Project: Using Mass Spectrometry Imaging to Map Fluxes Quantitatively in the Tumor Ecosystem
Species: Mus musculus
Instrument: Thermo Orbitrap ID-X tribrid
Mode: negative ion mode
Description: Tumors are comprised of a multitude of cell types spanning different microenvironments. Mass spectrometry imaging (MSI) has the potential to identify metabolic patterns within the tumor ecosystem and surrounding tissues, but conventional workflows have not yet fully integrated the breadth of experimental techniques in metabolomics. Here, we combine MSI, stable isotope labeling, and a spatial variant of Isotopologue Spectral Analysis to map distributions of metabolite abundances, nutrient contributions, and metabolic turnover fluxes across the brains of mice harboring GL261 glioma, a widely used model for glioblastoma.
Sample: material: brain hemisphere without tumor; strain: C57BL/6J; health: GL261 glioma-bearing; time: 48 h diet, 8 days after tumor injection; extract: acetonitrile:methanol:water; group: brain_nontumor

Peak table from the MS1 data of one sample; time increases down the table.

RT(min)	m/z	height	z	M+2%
12.00	130.087	3.8e3	-	-
12.00	149.047	1.3e3	-	-
12.03	158.950	4.7e3	-	-
12.03	148.040	3.4e3	-	-
12.03	80.965	2.7e3	-	-
12.03	410.850	1.8e3	-	-
12.07	88.040	7.0e3	-	-
12.07	83.025	6.7e3	-	-
12.07	121.041	3.6e3	-	-
12.10	173.496	5.3e3	-	-
12.10	91.040	4.6e3	-	-
12.10	156.952	3.3e3	-	-
12.10	174.964	2.2e3	-	-
12.10	103.043	2.1e3	-	-
12.10	91.024	2.0e3	-	-
12.10	142.051	1.9e3	-	-
12.10	317.860	1.6e3	-	-
12.13	157.949	5.0e3	-	-
12.13	116.072	2.0e3	-	-
12.17	115.040	2.1e3	-	-
12.26	95.980	8.2e3	-	-
12.26	96.977	5.3e3	-	-
12.26	121.041	3.9e3	-	-
12.26	117.929	3.5e3	-	-
12.26	75.009	2.8e3	-	-
12.26	195.906	2.7e3	-	-
12.26	174.041	1.3e3	-	-
12.30	133.014	7.0e3	-	-
12.30	88.040	7.0e3	-	-
12.30	90.971	6.4e3	-	-
12.30	157.949	4.4e3	-	-
12.30	107.934	3.8e3	-	-
12.33	121.029	3.5e3	-	-
12.33	74.025	2.7e3	-	-
12.33	179.056	2.0e3	-	-
12.36	560.840	2.7e3	-	-
12.36	171.103	1.5e3	-	-
12.39	176.961	7.4e3	-	-
12.39	134.047	5.6e3	-	-
12.39	80.965	2.7e3	-	-
12.39	97.041	2.4e3	-	-
12.39	227.202	2.2e3	-	-
12.39	129.056	2.0e3	-	-
12.39	199.170	1.8e3	-	-
12.39	492.837	1.3e3	-	-
12.43	105.936	9.4e3	-	-
12.43	166.054	6.6e3	-	-
12.43	75.962	4.4e3	-	-
12.43	724.831	2.8e3	-	-
12.43	96.009	2.5e3	-	-
12.43	142.051	2.1e3	-	-
12.43	127.897	1.9e3	-	-
12.43	256.947	1.6e3	-	-
12.43	768.796	1.3e3	-	-
12.46	175.960	7.5e3	-	-
12.46	374.879	7.1e3	-	-
12.46	83.025	6.3e3	-	-
12.46	130.087	3.2e3	-	-
12.46	312.913	2.2e3	-	-
12.46	116.072	1.9e3	-	-
12.46	88.004	1.3e3	-	-
12.49	95.980	8.4e3	-	-
12.49	75.009	4.1e3	-	-
12.49	537.875	1.5e3	-	-
12.49	408.889	1.4e3	-	-
12.53	82.030	2.1e3	-	-
12.53	91.030	1.3e3	-	-
12.56	157.123	5.9e3	-	-
12.56	144.975	5.3e3	-	-
12.56	138.935	4.8e3	-	-
12.56	107.934	4.6e3	-	-
12.56	230.914	4.6e3	-	-
12.59	116.928	1.2e4	-	-
12.59	157.087	1.3e3	-	-
12.59	275.882	1.2e3	-	-
12.62	87.009	7.1e3	-	-
12.62	90.028	3.6e3	-	-
12.66	105.936	9.6e3	-	-
12.66	173.495	6.4e3	-	-
12.66	85.030	4.9e3	-	-
12.66	158.950	4.8e3	-	-
12.66	125.900	4.8e3	-	-
12.66	125.899	4.1e3	-	-
12.66	179.056	2.5e3	-	-
12.66	97.041	2.0e3	-	-
12.66	131.998	1.6e3	-	-
12.66	143.071	1.3e3	-	-
12.69	88.040	7.0e3	-	-
12.69	96.977	5.7e3	-	-
12.69	114.936	1.6e3	-	-
12.69	659.808	1.3e3	-	-
12.69	73.029	1.3e3	-	-
12.72	94.991	6.1e3	-	-
12.75	75.962	4.5e3	-	-
12.79	80.965	2.9e3	-	-
12.79	91.030	1.6e3	-	-
12.82	76.969	7.1e3	-	-
12.82	179.056	2.1e3	-	-
12.82	559.856	1.3e3	-	-
12.82	216.922	1.3e3	-	-
12.85	105.936	1.2e4	-	-
12.85	88.040	6.7e3	-	-
12.85	107.934	5.2e3	-	-
12.85	96.970	4.1e3	-	-
12.85	127.897	2.1e3	-	-
12.88	104.043	1.1e4	-	-
12.88	133.014	6.8e3	-	-
12.88	83.025	6.3e3	-	-
12.88	98.025	5.2e3	-	-
12.88	166.957	4.0e3	-	-
12.88	121.041	3.1e3	-	-
12.88	93.009	2.3e3	-	-
12.88	116.072	2.1e3	-	-
12.88	87.004	1.9e3	-	-
12.88	129.019	1.5e3	-	-
12.92	216.925	1.9e4	-	-
12.92	123.902	1.4e4	-	-
12.92	144.975	9.9e3	-	-
12.92	570.848	9.0e3	-	-
12.92	256.906	6.5e3	-	-
12.92	90.971	6.4e3	-	-
12.92	87.009	5.8e3	-	-
12.92	436.841	5.0e3	-	-
12.92	138.935	4.3e3	-	-
12.92	75.962	4.3e3	-	-
12.92	396.861	2.9e3	-	-
12.92	88.988	2.2e3	-	-
12.92	196.867	1.4e3	-	-
12.92	252.896	1.4e3	-	-
12.92	432.841	1.3e3	-	-
12.92	254.930	1.2e3	-	-
12.95	394.884	2.0e4	-	-
12.95	166.054	6.3e3	-	-
12.95	592.830	6.1e3	-	-
12.95	125.900	5.4e3	-	-
12.95	92.025	4.3e3	-	-
12.95	278.888	3.6e3	-	-
12.95	614.813	3.3e3	-	-
12.95	179.056	2.3e3	-	-
12.95	142.051	2.2e3	-	-
12.95	582.821	1.6e3	-	-
12.95	336.891	1.5e3	-	-
12.95	768.792	1.4e3	-	-
12.95	274.887	1.3e3	-	-
12.95	221.155	1.3e3	-	-
12.98	116.928	1.5e4	-	-
12.98	95.980	7.7e3	-	-
12.98	122.967	6.7e3	-	-
12.98	94.993	6.3e3	-	-
12.98	93.019	5.4e3	-	-
12.98	494.843	3.0e3	-	-
12.98	636.794	2.8e3	-	-
12.98	114.936	2.4e3	-	-
13.01	416.867	1.6e4	-	-
13.01	188.939	1.1e4	-	-
13.01	162.960	8.8e3	-	-
13.01	88.040	5.8e3	-	-
13.01	100.984	3.7e3	-	-
13.01	172.958	3.5e3	-	-
13.01	516.826	2.7e3	-	-
13.01	318.880	2.1e3	-	-
13.01	77.970	2.0e3	-	-
13.01	131.035	1.6e3	-	-
13.01	438.838	1.3e3	-	-
13.05	324.885	1.3e4	-	-
13.05	438.849	8.9e3	-	-
13.05	460.831	7.1e3	-	-
13.05	302.903	4.6e3	-	-
13.05	75.962	3.6e3	-	-
13.05	75.009	3.5e3	-	-
13.05	544.813	3.1e3	-	-
13.05	154.947	2.5e3	-	-
13.05	658.777	2.3e3	-	-
13.05	258.909	1.7e3	-	-
13.05	239.140	1.6e3	-	-
13.05	402.862	1.5e3	-	-
13.05	194.869	1.4e3	-	-
13.08	364.877	1.3e4	-	-
13.08	298.906	1.3e4	-	-
13.08	430.849	1.2e4	-	-
13.08	399.849	6.8e3	-	-
13.08	157.123	5.3e3	-	-
13.08	256.918	4.9e3	-	-
13.08	346.867	4.5e3	-	-
13.08	403.849	4.2e3	-	-
13.08	84.991	4.0e3	-	-
13.08	335.876	3.9e3	-	-
13.08	140.978	3.6e3	-	-
13.08	388.858	3.3e3	-	-
13.08	467.822	2.4e3	-	-
13.08	302.890	2.2e3	-	-
13.08	566.795	1.6e3	-	-
13.08	424.845	1.5e3	-	-
13.11	184.968	1.8e4	-	-
13.11	164.978	9.1e3	-	-
13.11	99.006	7.2e3	-	-
13.11	340.881	6.6e3	-	-
13.11	536.813	6.2e3	-	-
13.11	470.842	5.8e3	-	-
13.11	320.886	5.7e3	-	-
